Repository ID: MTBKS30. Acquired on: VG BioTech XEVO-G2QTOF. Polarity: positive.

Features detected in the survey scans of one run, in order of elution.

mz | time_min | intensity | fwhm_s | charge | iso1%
186.979 | 9.16 | 3.0e2 | 4 | - | -
148.059 | 9.16 | 1.3e2 | 2 | - | -
223.982 | 9.16 | 1.1e2 | 3 | - | -
139.986 | 9.16 | 3.3e2 | 2 | - | -
130.049 | 9.16 | 2.5e2 | 2 | - | -
284.913 | 9.16 | 1.4e2 | 2 | - | -
182.963 | 9.17 | 2.1e2 | 2 | - | -
200.202 | 9.17 | 1.6e2 | 3 | - | -
251.134 | 9.17 | 1.5e2 | 2 | - | -
126.969 | 9.17 | 1.4e2 | 2 | - | -
113.015 | 9.17 | 3.4e2 | 2 | - | -
158.962 | 9.17 | 2.3e2 | 2 | - | -
171.146 | 9.17 | 1.6e2 | 3 | - | -
186.984 | 9.18 | 2.4e2 | 5 | - | -
520.332 | 9.18 | 2.3e2 | 1 | - | -
281.244 | 9.18 | 1.8e2 | 3 | - | -
131.533 | 9.18 | 2.2e2 | 1 | - | -
190.957 | 9.19 | 1.5e2 | 1 | - | -
223.986 | 9.19 | 1.2e2 | 1 | - | -
141.986 | 9.19 | 1.4e2 | 3 | - | -
353.212 | 9.19 | 1.2e2 | 3 | - | -
140.996 | 9.20 | 1.9e2 | 3 | - | -
94.046 | 9.20 | 1.9e2 | 3 | - | -
147.931 | 9.20 | 1.6e2 | 5 | - | -
91.502 | 9.20 | 2.2e2 | 4 | - | -
297.239 | 9.21 | 1.7e2 | 4 | - | -
147.927 | 9.21 | 1.4e2 | 4 | - | -
353.268 | 9.21 | 1.2e2 | 4 | - | -
153.132 | 9.21 | 1.2e2 | 5 | - | -
195.988 | 9.22 | 1.4e2 | 3 | - | -
110.020 | 9.22 | 2.5e2 | 8 | - | -
355.099 | 9.24 | 1.6e2 | 2 | - | -
381.073 | 9.24 | 1.5e2 | 6 | - | -
284.916 | 9.24 | 1.3e2 | 4 | - | -
113.017 | 9.25 | 3.2e2 | 5 | - | -
449.111 | 9.25 | 2.0e2 | 3 | - | -
279.224 | 9.25 | 1.9e2 | 1 | - | -
311.260 | 9.25 | 1.5e2 | 5 | - | -
251.139 | 9.25 | 1.4e2 | 2 | - | -
186.957 | 9.25 | 1.4e2 | 4 | - | -
151.032 | 9.26 | 1.5e2 | 4 | - | -
149.930 | 9.26 | 1.5e2 | 5 | - | -
141.986 | 9.26 | 1.5e2 | 2 | - | -
148.056 | 9.27 | 1.7e2 | 2 | - | -
149.934 | 9.27 | 1.6e2 | 2 | - | -
85.075 | 9.27 | 1.3e2 | 4 | - | -
176.089 | 9.27 | 1.1e2 | 2 | - | -
279.233 | 9.28 | 1.9e2 | 6 | - | -
185.985 | 9.28 | 1.2e2 | 2 | - | -
111.519 | 9.28 | 3.3e2 | 2 | - | -
102.034 | 9.28 | 1.8e2 | 3 | - | -
90.503 | 9.29 | 3.0e2 | 2 | - | -
297.243 | 9.29 | 1.7e2 | 2 | - | -
91.499 | 9.30 | 1.8e2 | 1 | - | -
227.200 | 9.30 | 1.7e2 | 1 | - | -
251.139 | 9.30 | 1.6e2 | 5 | - | -
311.241 | 9.30 | 1.2e2 | 2 | - | -
281.250 | 9.30 | 1.1e2 | 2 | - | -
186.983 | 9.31 | 3.2e2 | 2 | - | -
91.502 | 9.31 | 2.2e2 | 4 | - | -
149.927 | 9.31 | 1.4e2 | 2 | - | -
147.079 | 9.31 | 1.2e2 | 2 | - | -
131.534 | 9.31 | 1.2e2 | 2 | - | -
142.991 | 9.31 | 1.1e2 | 2 | - | -
112.520 | 9.32 | 2.7e2 | 1 | - | -
281.244 | 9.32 | 2.1e2 | 3 | - | -
176.090 | 9.32 | 1.3e2 | 2 | - | -
171.149 | 9.32 | 1.2e2 | 2 | - | -
99.514 | 9.32 | 1.2e2 | 2 | - | -
142.123 | 9.34 | 3.0e2 | 7 | - | -
190.957 | 9.34 | 1.2e2 | 1 | - | -
90.508 | 9.34 | 2.7e2 | 1 | - | -
91.506 | 9.34 | 2.4e2 | 2 | - | -
478.295 | 9.34 | 1.5e2 | 2 | - | -
110.022 | 9.35 | 2.1e2 | 2 | - | -
147.932 | 9.35 | 1.5e2 | 2 | - | -
149.932 | 9.35 | 1.2e2 | 3 | - | -
279.237 | 9.35 | 2.0e2 | 3 | - | -
94.044 | 9.35 | 1.9e2 | 2 | - | -
326.380 | 9.36 | 2.0e2 | 1 | - | -
158.960 | 9.36 | 2.4e2 | 2 | - | -
355.105 | 9.36 | 1.6e2 | 2 | - | -
148.060 | 9.36 | 1.2e2 | 7 | - | -
223.988 | 9.37 | 1.9e2 | 10 | - | -
156.990 | 9.37 | 1.7e2 | 2 | - | -
160.095 | 9.37 | 1.4e2 | 1 | - | -
141.980 | 9.37 | 1.4e2 | 4 | - | -
281.253 | 9.38 | 1.8e2 | 4 | - | -
188.958 | 9.38 | 1.4e2 | 2 | - | -
148.064 | 9.38 | 1.3e2 | 6 | - | -
241.212 | 9.38 | 1.1e2 | 3 | - | -
113.017 | 9.38 | 3.0e2 | 11 | - | -
281.242 | 9.38 | 2.2e2 | 1 | - | -
176.093 | 9.38 | 1.4e2 | 3 | - | -
163.033 | 9.38 | 1.3e2 | 3 | - | -
90.502 | 9.39 | 3.3e2 | 3 | - | -
102.033 | 9.39 | 2.0e2 | 3 | - | -
449.098 | 9.39 | 1.6e2 | 5 | - | -
91.501 | 9.39 | 1.6e2 | 6 | - | -
186.981 | 9.42 | 3.6e2 | 5 | - | -
101.070 | 9.42 | 1.4e2 | 4 | - | -
114.015 | 9.42 | 1.4e2 | 4 | - | -
147.932 | 9.42 | 1.7e2 | 4 | - | -
160.095 | 9.42 | 1.9e2 | 1 | - | -
143.960 | 9.43 | 1.3e2 | 5 | - | -
224.165 | 9.44 | 1.6e2 | 2 | - | -
160.983 | 9.44 | 1.5e2 | 5 | - | -
235.172 | 9.44 | 1.2e2 | 2 | - | -
279.231 | 9.45 | 2.3e2 | 6 | - | -
281.253 | 9.45 | 2.3e2 | 2 | - | -
158.960 | 9.45 | 1.6e2 | 2 | - | -
449.115 | 9.46 | 1.3e2 | 2 | - | -
141.984 | 9.46 | 1.9e2 | 2 | - | -
148.059 | 9.46 | 1.7e2 | 3 | - | -
169.976 | 9.46 | 1.1e2 | 2 | - | -
153.130 | 9.46 | 1.7e2 | 1 | - | -
132.532 | 9.46 | 1.2e2 | 2 | - | -
171.154 | 9.47 | 1.1e2 | 2 | - | -
140.996 | 9.47 | 1.7e2 | 2 | - | -
109.522 | 9.47 | 1.1e2 | 2 | - | -
163.038 | 9.48 | 3.8e2 | 5 | 1 | 14
281.247 | 9.48 | 2.3e2 | 4 | - | -
255.230 | 9.48 | 2.0e2 | 1 | - | -
297.242 | 9.48 | 1.6e2 | 2 | - | -
279.235 | 9.48 | 1.6e2 | 3 | - | -
227.200 | 9.48 | 1.5e2 | 1 | - | -
224.171 | 9.48 | 1.2e2 | 2 | - | -
176.094 | 9.49 | 1.6e2 | 1 | - | -
224.160 | 9.49 | 1.4e2 | 4 | - | -
311.262 | 9.50 | 1.6e2 | 1 | - | -
141.984 | 9.50 | 2.1e2 | 1 | - | -
223.988 | 9.50 | 1.9e2 | 3 | - | -
140.992 | 9.50 | 1.4e2 | 2 | - | -
156.989 | 9.51 | 2.5e2 | 3 | - | -
147.935 | 9.51 | 1.2e2 | 2 | - | -
113.015 | 9.51 | 3.4e2 | 2 | - | -
188.957 | 9.51 | 2.2e2 | 2 | - | -
139.983 | 9.51 | 1.1e2 | 2 | - | -
91.504 | 9.52 | 2.8e2 | 5 | - | -
110.021 | 9.52 | 2.5e2 | 2 | - | -
158.961 | 9.52 | 2.0e2 | 4 | - | -
148.057 | 9.52 | 1.7e2 | 1 | - | -
381.083 | 9.52 | 1.7e2 | 1 | - | -
186.979 | 9.52 | 2.9e2 | 5 | - | -
130.048 | 9.52 | 2.1e2 | 4 | - | -
241.214 | 9.52 | 1.1e2 | 2 | - | -
281.243 | 9.53 | 1.8e2 | 2 | - | -
148.061 | 9.53 | 2.0e2 | 2 | - | -
151.037 | 9.53 | 1.6e2 | 2 | - | -
381.079 | 9.53 | 1.5e2 | 1 | - | -
149.931 | 9.54 | 1.8e2 | 5 | - | -
449.115 | 9.54 | 1.7e2 | 2 | - | -
130.050 | 9.54 | 1.6e2 | 1 | - | -
188.961 | 9.54 | 1.5e2 | 2 | - | -
223.992 | 9.55 | 1.6e2 | 1 | - | -
151.033 | 9.55 | 1.3e2 | 1 | - | -
131.533 | 9.56 | 1.8e2 | 4 | - | -
171.150 | 9.56 | 1.3e2 | 6 | - | -
295.222 | 9.56 | 1.1e2 | 3 | - | -
163.042 | 9.57 | 2.3e2 | 4 | - | -
449.109 | 9.57 | 1.5e2 | 3 | - | -
311.256 | 9.57 | 1.4e2 | 5 | - | -
251.133 | 9.57 | 1.4e2 | 3 | - | -
114.015 | 9.57 | 1.4e2 | 3 | - | -
147.930 | 9.57 | 1.3e2 | 4 | - | -
281.248 | 9.59 | 2.2e2 | 3 | - | -
186.975 | 9.59 | 1.7e2 | 4 | - | -
283.268 | 9.60 | 1.1e2 | 3 | - | -
163.038 | 9.60 | 3.5e2 | 3 | - | -
140.996 | 9.60 | 1.6e2 | 6 | - | -
176.092 | 9.60 | 1.6e2 | 3 | - | -
114.018 | 9.60 | 1.2e2 | 3 | - | -
223.992 | 9.60 | 1.7e2 | 1 | - | -
109.521 | 9.60 | 1.3e2 | 3 | - | -
355.416 | 9.61 | 1.9e2 | 2 | - | -
353.217 | 9.61 | 1.1e2 | 1 | - | -
354.416 | 9.62 | 2.3e2 | 5 | - | -
92.503 | 9.62 | 1.5e2 | 2 | - | -
355.103 | 9.62 | 1.2e2 | 1 | - | -
156.991 | 9.62 | 2.1e2 | 2 | - | -
354.408 | 9.62 | 1.9e2 | 2 | - | -
130.047 | 9.63 | 1.3e2 | 2 | - | -
143.961 | 9.63 | 1.3e2 | 2 | - | -
158.959 | 9.63 | 2.3e2 | 2 | - | -
449.114 | 9.63 | 2.1e2 | 2 | - | -
354.400 | 9.64 | 1.9e2 | 2 | - | -
223.988 | 9.64 | 1.5e2 | 2 | - | -
284.907 | 9.64 | 2.0e2 | 2 | - | -
279.235 | 9.64 | 1.3e2 | 1 | - | -
255.232 | 9.65 | 2.8e2 | 10 | - | -
91.502 | 9.66 | 2.1e2 | 5 | - | -
140.991 | 9.66 | 1.3e2 | 3 | - | -
283.265 | 9.67 | 1.3e2 | 2 | - | -
141.982 | 9.67 | 1.9e2 | 4 | - | -
284.914 | 9.67 | 1.8e2 | 4 | - | -
131.537 | 9.67 | 1.7e2 | 2 | - | -
188.956 | 9.67 | 1.7e2 | 4 | - | -
115.963 | 9.67 | 1.1e2 | 3 | - | -
147.077 | 9.68 | 1.1e2 | 1 | - | -
163.031 | 9.68 | 1.2e2 | 3 | - | -
381.081 | 9.69 | 1.2e2 | 9 | - | -
648.217 | 9.69 | 1.1e2 | 4 | - | -
156.990 | 9.69 | 2.2e2 | 3 | - | -
151.037 | 9.70 | 1.1e2 | 3 | - | -
356.155 | 9.70 | 1.5e2 | 4 | - | -
297.241 | 9.70 | 1.4e2 | 2 | - | -
354.411 | 9.70 | 2.1e2 | 3 | - | -
255.226 | 9.70 | 2.0e2 | 2 | - | -
143.956 | 9.71 | 1.5e2 | 4 | - | -
158.960 | 9.71 | 1.4e2 | 2 | - | -
160.098 | 9.71 | 1.3e2 | 6 | - | -
223.982 | 9.71 | 1.1e2 | 1 | - | -
131.532 | 9.71 | 2.2e2 | 7 | - | -
140.996 | 9.71 | 2.2e2 | 2 | - | -
355.107 | 9.71 | 1.8e2 | 2 | - | -
190.960 | 9.71 | 1.6e2 | 2 | - | -
99.512 | 9.71 | 1.2e2 | 1 | - | -
112.516 | 9.72 | 1.6e2 | 2 | - | -
354.407 | 9.72 | 1.6e2 | 2 | - | -
169.978 | 9.72 | 1.2e2 | 1 | - | -
110.020 | 9.72 | 2.3e2 | 2 | - | -
186.981 | 9.72 | 3.4e2 | 8 | - | -
255.235 | 9.72 | 2.5e2 | 5 | - | -
283.268 | 9.72 | 1.2e2 | 4 | - | -
281.243 | 9.73 | 1.7e2 | 4 | - | -
163.040 | 9.74 | 4.1e2 | 3 | - | -
355.095 | 9.74 | 1.3e2 | 2 | - | -
188.956 | 9.74 | 1.3e2 | 8 | - | -
94.045 | 9.76 | 3.5e2 | 2 | - | -
354.403 | 9.76 | 1.7e2 | 3 | - | -
256.241 | 9.76 | 1.1e2 | 3 | - | -
224.166 | 9.77 | 1.7e2 | 4 | - | -
223.993 | 9.77 | 1.3e2 | 4 | - | -
149.933 | 9.77 | 1.2e2 | 5 | - | -
153.127 | 9.77 | 1.1e2 | 4 | - | -
182.965 | 9.78 | 1.2e2 | 5 | - | -
156.990 | 9.78 | 2.3e2 | 2 | - | -
281.245 | 9.78 | 2.4e2 | 3 | - | -
158.964 | 9.79 | 1.3e2 | 4 | - | -
151.038 | 9.79 | 1.3e2 | 2 | - | -
223.988 | 9.80 | 2.7e2 | 4 | - | -
279.235 | 9.80 | 1.9e2 | 4 | - | -
182.955 | 9.80 | 1.1e2 | 1 | - | -
255.227 | 9.80 | 1.8e2 | 3 | - | -
297.240 | 9.80 | 1.6e2 | 5 | - | -
147.934 | 9.80 | 1.4e2 | 2 | - | -
165.982 | 9.80 | 1.2e2 | 3 | - | -
114.017 | 9.80 | 1.3e2 | 2 | - | -
99.511 | 9.80 | 1.2e2 | 3 | - | -
158.959 | 9.81 | 2.2e2 | 3 | - | -
399.250 | 9.81 | 1.2e2 | 2 | - | -
131.533 | 9.81 | 3.0e2 | 4 | - | -
148.060 | 9.81 | 2.4e2 | 6 | - | -
130.050 | 9.81 | 2.2e2 | 6 | - | -
449.115 | 9.81 | 1.8e2 | 2 | - | -
224.164 | 9.81 | 1.1e2 | 2 | - | -
449.103 | 9.82 | 2.2e2 | 2 | - | -
141.983 | 9.82 | 2.0e2 | 7 | - | -
381.087 | 9.82 | 1.5e2 | 1 | - | -
171.147 | 9.82 | 1.3e2 | 2 | - | -
91.502 | 9.83 | 3.0e2 | 2 | - | -
112.519 | 9.83 | 3.4e2 | 6 | - | -
190.957 | 9.83 | 1.6e2 | 4 | - | -
85.076 | 9.83 | 1.5e2 | 1 | - | -
101.071 | 9.83 | 1.4e2 | 5 | - | -
147.929 | 9.83 | 1.2e2 | 5 | - | -
149.928 | 9.83 | 1.1e2 | 4 | - | -
143.957 | 9.83 | 1.1e2 | 4 | - | -
454.294 | 9.84 | 2.0e2 | 2 | - | -
223.993 | 9.84 | 2.0e2 | 2 | - | -
283.266 | 9.84 | 1.8e2 | 3 | - | -
102.032 | 9.84 | 1.4e2 | 1 | - | -
151.038 | 9.84 | 1.9e2 | 1 | - | -
399.244 | 9.84 | 1.5e2 | 1 | - | -
186.978 | 9.85 | 3.7e2 | 1 | - | -
283.261 | 9.85 | 2.1e2 | 4 | - | -
153.130 | 9.86 | 1.8e2 | 1 | - | -
148.061 | 9.86 | 1.4e2 | 4 | - | -
279.233 | 9.86 | 2.2e2 | 4 | - | -
355.098 | 9.86 | 1.5e2 | 5 | - | -
497.332 | 9.86 | 2.3e2 | 4 | - | -
171.148 | 9.86 | 1.4e2 | 4 | - | -
110.020 | 9.87 | 2.4e2 | 2 | - | -
147.932 | 9.88 | 1.3e2 | 6 | - | -
160.097 | 9.88 | 1.2e2 | 5 | - | -
112.513 | 9.88 | 1.7e2 | 2 | - | -
353.092 | 9.88 | 1.6e2 | 2 | - | -
251.142 | 9.88 | 1.1e2 | 2 | - | -
115.963 | 9.88 | 1.1e2 | 3 | - | -
190.955 | 9.89 | 1.6e2 | 6 | - | -
223.989 | 9.89 | 2.0e2 | 5 | - | -
190.959 | 9.89 | 1.2e2 | 2 | - | -
142.126 | 9.90 | 2.1e2 | 1 | - | -
130.047 | 9.90 | 2.2e2 | 3 | - | -
148.058 | 9.91 | 2.3e2 | 3 | - | -
91.504 | 9.91 | 2.2e2 | 4 | - | -
132.529 | 9.91 | 1.7e2 | 3 | - | -
142.991 | 9.91 | 1.4e2 | 6 | - | -
279.230 | 9.91 | 3.4e2 | 2 | - | -
186.983 | 9.91 | 2.8e2 | 4 | - | -
165.980 | 9.91 | 1.1e2 | 3 | - | -
156.988 | 9.94 | 2.3e2 | 4 | - | -
284.905 | 9.94 | 1.8e2 | 3 | - | -
171.145 | 9.94 | 1.5e2 | 4 | - | -
176.091 | 9.94 | 1.3e2 | 3 | - | -
131.530 | 9.95 | 2.0e2 | 1 | - | -
101.070 | 9.95 | 1.5e2 | 2 | - | -
188.958 | 9.95 | 1.5e2 | 4 | - | -
149.931 | 9.95 | 1.4e2 | 6 | - | -
281.252 | 9.96 | 2.2e2 | 7 | 1 | 26
355.106 | 9.96 | 2.2e2 | 1 | - | -
91.500 | 9.96 | 1.4e2 | 2 | - | -
279.236 | 9.96 | 1.6e2 | 3 | - | -
140.997 | 9.96 | 2.2e2 | 8 | - | -
143.959 | 9.96 | 1.7e2 | 1 | - | -
182.964 | 9.96 | 1.6e2 | 6 | - | -
151.034 | 9.96 | 1.1e2 | 5 | - | -
94.044 | 9.97 | 2.2e2 | 3 | - | -
148.068 | 9.97 | 1.2e2 | 2 | - | -
224.164 | 9.99 | 1.8e2 | 3 | - | -
297.244 | 10.00 | 1.4e2 | 2 | - | -
91.505 | 10.00 | 3.1e2 | 2 | - | -
156.991 | 10.00 | 1.9e2 | 4 | - | -
171.146 | 10.00 | 1.3e2 | 2 | - | -
160.097 | 10.00 | 1.5e2 | 3 | - | -
156.995 | 10.00 | 1.3e2 | 1 | - | -
283.265 | 10.01 | 3.3e2 | 1 | - | -
381.082 | 10.01 | 1.5e2 | 2 | - | -
176.090 | 10.01 | 1.3e2 | 2 | - | -
241.216 | 10.01 | 1.3e2 | 2 | - | -
190.957 | 10.01 | 2.4e2 | 1 | - | -
131.531 | 10.01 | 1.8e2 | 1 | - | -
281.246 | 10.02 | 1.4e2 | 4 | - | -
449.101 | 10.02 | 2.0e2 | 4 | - | -
101.069 | 10.02 | 1.5e2 | 2 | - | -
110.018 | 10.02 | 1.2e2 | 2 | - | -
186.984 | 10.03 | 3.7e2 | 2 | - | -
99.510 | 10.03 | 1.4e2 | 1 | - | -
156.986 | 10.03 | 1.3e2 | 1 | - | -
109.521 | 10.03 | 1.2e2 | 3 | - | -
160.983 | 10.03 | 1.1e2 | 1 | - | -
335.200 | 10.04 | 1.7e2 | 1 | - | -
148.063 | 10.04 | 1.7e2 | 2 | - | -
449.110 | 10.05 | 2.4e2 | 4 | - | -
140.994 | 10.05 | 1.7e2 | 3 | - | -
142.124 | 10.05 | 3.1e2 | 3 | - | -
279.162 | 10.05 | 2.9e2 | 3 | - | -
317.116 | 10.05 | 1.7e2 | 2 | - | -
171.150 | 10.05 | 1.3e2 | 2 | - | -
101.072 | 10.05 | 1.7e2 | 2 | - | -
131.532 | 10.06 | 2.3e2 | 4 | - | -
151.036 | 10.06 | 1.5e2 | 4 | - | -
149.930 | 10.07 | 1.1e2 | 4 | - | -
91.504 | 10.07 | 2.4e2 | 3 | - | -
130.049 | 10.07 | 2.3e2 | 2 | - | -
223.987 | 10.07 | 2.2e2 | 4 | - | -
279.231 | 10.07 | 1.7e2 | 2 | 1 | 31
281.251 | 10.07 | 1.4e2 | 2 | - | -
205.088 | 10.07 | 1.2e2 | 4 | - | -
110.020 | 10.08 | 2.3e2 | 3 | - | -
283.262 | 10.08 | 2.6e2 | 4 | 1 | 28
188.958 | 10.08 | 1.6e2 | 6 | - | -
113.517 | 10.09 | 1.2e2 | 3 | - | -
188.953 | 10.09 | 1.1e2 | 3 | - | -
94.045 | 10.11 | 3.7e2 | 2 | - | -
142.121 | 10.11 | 3.7e2 | 5 | - | -
190.956 | 10.11 | 1.8e2 | 5 | - | -
114.017 | 10.11 | 1.5e2 | 5 | - | -
91.500 | 10.11 | 1.3e2 | 2 | - | -
102.033 | 10.11 | 1.2e2 | 5 | - | -
149.935 | 10.12 | 1.5e2 | 2 | - | -
151.032 | 10.12 | 1.1e2 | 5 | - | -
186.979 | 10.12 | 3.2e2 | 3 | - | -
279.158 | 10.12 | 2.9e2 | 3 | - | -
158.959 | 10.12 | 1.5e2 | 3 | - | -
223.988 | 10.13 | 3.0e2 | 3 | - | -
449.107 | 10.13 | 1.8e2 | 5 | - | -
143.962 | 10.13 | 1.8e2 | 4 | - | -
141.982 | 10.13 | 1.8e2 | 9 | - | -
132.533 | 10.13 | 1.8e2 | 2 | - | -
295.225 | 10.13 | 1.4e2 | 1 | - | -
279.164 | 10.14 | 2.1e2 | 2 | - | -
148.060 | 10.14 | 1.7e2 | 8 | - | -
101.073 | 10.14 | 1.5e2 | 2 | - | -
195.992 | 10.14 | 1.2e2 | 8 | - | -
284.909 | 10.15 | 1.5e2 | 3 | - | -
251.148 | 10.15 | 1.1e2 | 2 | - | -
186.984 | 10.16 | 3.9e2 | 3 | - | -
256.913 | 10.16 | 1.2e2 | 2 | - | -
158.963 | 10.16 | 1.2e2 | 3 | - | -
224.163 | 10.17 | 3.0e2 | 2 | - | -
131.533 | 10.17 | 3.2e2 | 2 | - | -
281.248 | 10.17 | 1.7e2 | 2 | - | -
355.103 | 10.18 | 2.1e2 | 9 | - | -
112.519 | 10.18 | 2.8e2 | 8 | - | -
147.929 | 10.18 | 2.5e2 | 1 | - | -
171.150 | 10.18 | 1.2e2 | 3 | - | -
91.502 | 10.19 | 2.9e2 | 3 | - | -
186.978 | 10.19 | 2.4e2 | 3 | - | -
94.045 | 10.19 | 2.3e2 | 8 | - | -
